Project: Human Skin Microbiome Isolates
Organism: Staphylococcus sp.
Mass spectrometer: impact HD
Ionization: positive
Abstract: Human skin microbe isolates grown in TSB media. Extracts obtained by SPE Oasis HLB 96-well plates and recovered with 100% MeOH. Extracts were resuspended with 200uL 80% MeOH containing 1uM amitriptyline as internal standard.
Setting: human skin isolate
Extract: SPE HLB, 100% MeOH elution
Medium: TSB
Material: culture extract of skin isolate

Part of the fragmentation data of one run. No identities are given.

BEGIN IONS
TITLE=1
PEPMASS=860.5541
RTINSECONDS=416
802.4764 2
804.4908 4
805.4851 1
858.5381 41
860.5546 100
END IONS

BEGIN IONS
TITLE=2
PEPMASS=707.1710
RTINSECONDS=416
73.0113 1
95.0524 1
194.9834 2
223.0452 4
224.0459 1
225.0407 2
268.9748 1
283.0414 1
284.9937 2
286.9966 2
299.0511 2
300.0518 1
301.0490 4
343.0035 1
355.0621 4
356.0575 3
357.0594 5
358.0576 1
359.0181 2
360.0211 2
361.0172 3
371.0883 1
372.0924 1
373.0886 1
430.0875 1
431.0825 2
447.1106 1
523.4688 1
537.4848 8
538.4895 2
539.4892 1
551.3250 1
703.4695 1
704.4716 1
705.4764 2
707.1706 100
END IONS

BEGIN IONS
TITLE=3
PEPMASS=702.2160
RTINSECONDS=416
167.0316 10
194.9846 53
223.0472 36
224.0442 5
225.0252 26
227.0235 4
266.9865 9
281.0349 11
284.8030 4
284.9966 30
285.9945 8
287.0006 6
297.0691 7
298.0668 4
299.0485 62
300.0529 12
301.0479 12
341.0063 10
342.0072 4
355.0611 100
356.0634 43
357.0596 18
358.0563 6
359.0184 39
360.0172 24
361.0163 8
371.0929 16
372.0973 10
373.0742 11
429.0821 16
431.0764 8
509.4494 5
510.4560 6
646.4579 5
END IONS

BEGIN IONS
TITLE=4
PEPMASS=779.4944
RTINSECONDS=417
523.4700 4
649.3477 2
721.4188 4
722.4203 2
723.4238 2
724.4392 2
777.4782 88
779.4951 100
END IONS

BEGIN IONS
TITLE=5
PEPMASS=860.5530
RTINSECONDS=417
471.2356 2
802.4738 2
804.4904 3
858.5396 68
860.5547 100
END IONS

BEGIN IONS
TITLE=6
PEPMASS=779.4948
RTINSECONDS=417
523.4726 2
721.4147 5
722.4144 3
723.4377 4
777.4100 2
777.4797 87
779.4941 100
END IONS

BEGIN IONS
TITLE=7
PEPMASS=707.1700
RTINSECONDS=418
95.0545 9
184.8673 7
194.9812 34
299.0522 11
299.2507 5
355.0627 7
357.0576 5
359.0179 6
361.0215 6
437.1914 6
523.4664 18
537.4857 52
538.4933 11
551.3218 7
552.3370 5
607.3916 7
646.4675 7
663.4532 6
705.3618 6
705.4993 5
707.1692 100
END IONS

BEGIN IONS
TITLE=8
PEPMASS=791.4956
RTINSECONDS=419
171.0415 1
194.9822 1
661.3579 1
735.4290 5
736.4377 2
737.4324 1
791.4955 100
END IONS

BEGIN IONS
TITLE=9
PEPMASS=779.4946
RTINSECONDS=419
523.4727 2
721.4183 2
722.4207 2
723.4358 5
777.4777 78
779.4939 100
END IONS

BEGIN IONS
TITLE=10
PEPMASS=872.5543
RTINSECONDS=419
194.9850 1
739.4403 1
816.4918 3
817.4929 2
872.5550 100
END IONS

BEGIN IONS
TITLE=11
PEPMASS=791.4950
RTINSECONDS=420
661.3621 1
735.4309 5
736.4326 1
791.4943 100
END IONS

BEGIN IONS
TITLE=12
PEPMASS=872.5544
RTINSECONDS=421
194.9834 1
284.8063 1
816.4937 2
817.5043 1
818.5150 1
872.5541 100
END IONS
